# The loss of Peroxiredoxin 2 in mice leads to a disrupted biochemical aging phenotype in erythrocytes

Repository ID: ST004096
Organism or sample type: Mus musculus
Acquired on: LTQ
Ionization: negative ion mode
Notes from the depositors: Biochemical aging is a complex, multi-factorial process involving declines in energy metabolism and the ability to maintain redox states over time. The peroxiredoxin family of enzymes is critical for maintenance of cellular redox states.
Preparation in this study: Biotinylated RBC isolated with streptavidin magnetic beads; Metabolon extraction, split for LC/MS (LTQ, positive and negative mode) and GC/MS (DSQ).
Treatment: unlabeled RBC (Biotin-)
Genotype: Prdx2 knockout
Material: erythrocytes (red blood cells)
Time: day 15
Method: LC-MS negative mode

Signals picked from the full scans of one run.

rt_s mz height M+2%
334 641.6 9.7e3 -
334 609.9 9.1e3 -
334 638.8 8.4e3 -
334 387.2 7.6e3 -
334 460.6 6.6e3 -
334 872.3 6.5e3 -
334 511.4 5.7e3 -
334 661.5 3.9e3 -
334 265.2 3.4e3 -
334 706.5 3.3e3 -
334 438.7 3.2e3 -
335 647.7 1.1e4 -
335 169.2 8.6e3 -
335 678.5 7.4e3 -
335 583.6 5.2e3 -
335 510.3 4.7e3 -
335 512.2 3.5e3 -
335 504.4 3.2e3 -
335 584.9 3.2e3 -
335 592.7 3.1e3 -
335 392.6 1.1e4 -
335 876.5 9.6e3 -
335 114.5 8.6e3 -
335 375.3 8.6e3 -
335 667.7 8.1e3 -
335 450.3 7.4e3 -
335 588.6 6.6e3 -
335 554.5 6.4e3 -
335 584.2 4.3e3 -
335 888.1 8.7e3 -
335 836.7 8.6e3 -
335 153.2 6.8e3 -
335 136.2 6.4e3 -
335 804.4 6.0e3 -
335 565.6 4.5e3 -
335 626.3 3.5e3 -
335 389.3 3.5e3 -
335 412.2 3.4e3 -
336 296.4 8.1e3 -
336 534.3 6.7e3 -
336 408.4 6.7e3 -
336 627.6 6.0e3 -
336 642.5 5.1e3 -
336 617.7 4.9e3 -
336 247.2 4.0e3 -
336 140.4 3.2e3 -
336 685.3 2.0e3 -
336 210.2 6.9e3 -
336 437.5 6.1e3 -
336 433.1 4.0e3 -
336 452.5 3.5e3 -
337 664.7 1.3e4 -
337 595.9 1.0e4 -
337 609.0 1.0e4 -
337 355.3 9.4e3 -
337 847.3 8.0e3 -
337 139.2 6.3e3 -
337 239.4 5.7e3 -
337 128.2 5.0e3 -
337 837.8 4.8e3 -
337 870.4 3.5e3 -
337 274.3 3.3e3 -
337 170.3 1.3e4 -
337 882.2 1.3e4 -
337 306.5 1.2e4 -
337 871.3 1.0e4 -
337 480.4 9.7e3 -
337 440.4 9.1e3 -
337 721.0 8.6e3 -
337 623.0 4.5e3 -
337 136.0 3.2e3 -
338 518.6 1.3e4 -
338 619.5 1.3e4 -
338 645.7 1.2e4 -
338 430.3 9.9e3 -
338 558.1 9.5e3 -
338 338.3 7.7e3 -
338 689.3 6.9e3 -
338 796.4 6.9e3 -
338 413.1 6.1e3 -
338 177.3 6.0e3 -
338 188.2 5.9e3 -
338 436.4 5.3e3 -
338 126.2 5.1e3 -
338 483.4 4.7e3 -
338 410.4 1.2e4 -
338 709.1 1.2e4 -
338 308.5 1.1e4 -
338 209.0 9.9e3 -
338 132.2 8.5e3 -
338 845.0 8.2e3 -
338 287.5 8.2e3 -
338 689.9 6.2e3 -
338 511.7 5.4e3 -
338 498.4 5.3e3 -
338 953.8 5.2e3 -
338 220.3 5.2e3 -
338 493.3 1.3e4 -
338 774.5 1.1e4 -
338 469.3 1.1e4 -
338 643.8 9.1e3 -
338 912.4 9.1e3 -
338 448.9 8.7e3 -
338 141.1 7.6e3 -
338 147.1 7.5e3 -
338 154.3 7.4e3 -
338 116.2 5.7e3 -
338 670.2 5.2e3 -
338 612.5 5.0e3 -
338 275.2 4.2e3 -
338 414.4 3.7e3 -
338 630.5 3.6e3 -
339 369.2 1.1e4 -
339 786.5 9.6e3 -
339 695.1 7.8e3 -
339 854.5 7.2e3 -
339 438.4 5.4e3 -
339 286.4 1.0e4 -
339 352.3 8.7e3 -
339 822.3 7.5e3 -
339 668.7 7.2e3 -
339 395.3 6.4e3 -
339 587.1 6.0e3 -
339 160.2 5.6e3 -
339 370.3 5.0e3 -
339 758.6 3.9e3 -
339 791.6 1.2e4 -
339 599.6 1.2e4 -
339 616.0 1.0e4 -
339 690.9 9.7e3 -
339 326.4 9.0e3 -
339 261.2 8.9e3 -
339 382.4 8.2e3 -
339 371.4 7.8e3 -
339 597.3 5.2e3 -
339 804.5 4.7e3 -
339 904.7 2.8e3 -
340 399.1 1.1e4 -
340 373.3 1.1e4 -
340 610.6 1.1e4 -
340 731.7 8.5e3 -
340 615.3 8.3e3 -
340 609.5 7.4e3 -
340 850.6 7.0e3 -
340 196.3 6.8e3 -
340 387.3 6.4e3 -
340 570.2 6.1e3 -
340 391.5 5.8e3 -
340 264.3 4.7e3 -
340 226.2 4.4e3 -
340 749.5 3.9e3 -
340 623.8 3.5e3 -
340 502.3 1.0e4 -
340 343.5 9.6e3 -
340 372.4 9.5e3 -
340 155.2 8.7e3 -
340 429.3 8.4e3 -
340 341.4 7.6e3 -
340 688.1 7.5e3 -
340 432.5 5.1e3 -
340 878.4 5.0e3 -
340 723.8 4.6e3 -
340 827.6 3.7e3 -
340 838.5 3.1e3 -
340 699.9 2.4e3 -
341 884.0 8.4e3 -
341 375.1 7.2e3 -
341 534.7 6.8e3 -
341 677.7 6.5e3 -
341 818.2 6.1e3 -
341 390.2 5.9e3 -
341 386.4 4.8e3 -
341 868.3 3.6e3 -
341 218.3 2.7e3 -
341 792.0 1.3e4 -
341 692.6 1.0e4 -
341 808.2 8.1e3 -
341 819.4 7.5e3 -
341 378.5 6.0e3 -
341 592.7 5.3e3 -
341 706.7 5.1e3 -
341 903.5 4.3e3 -
341 263.2 4.3e3 -
341 669.7 4.0e3 -
341 563.6 3.7e3 -
341 708.7 3.7e3 -
341 291.2 3.7e3 -
341 385.5 3.0e3 -
342 518.5 1.3e4 -
342 821.3 1.3e4 -
342 861.4 9.6e3 -
342 689.6 6.2e3 -
342 580.1 5.9e3 -
342 398.7 5.0e3 -
342 685.1 4.0e3 -
342 396.4 4.0e3 -
342 366.4 3.7e3 -
342 584.5 3.6e3 -
342 296.4 3.5e3 -
342 544.4 2.0e3 -
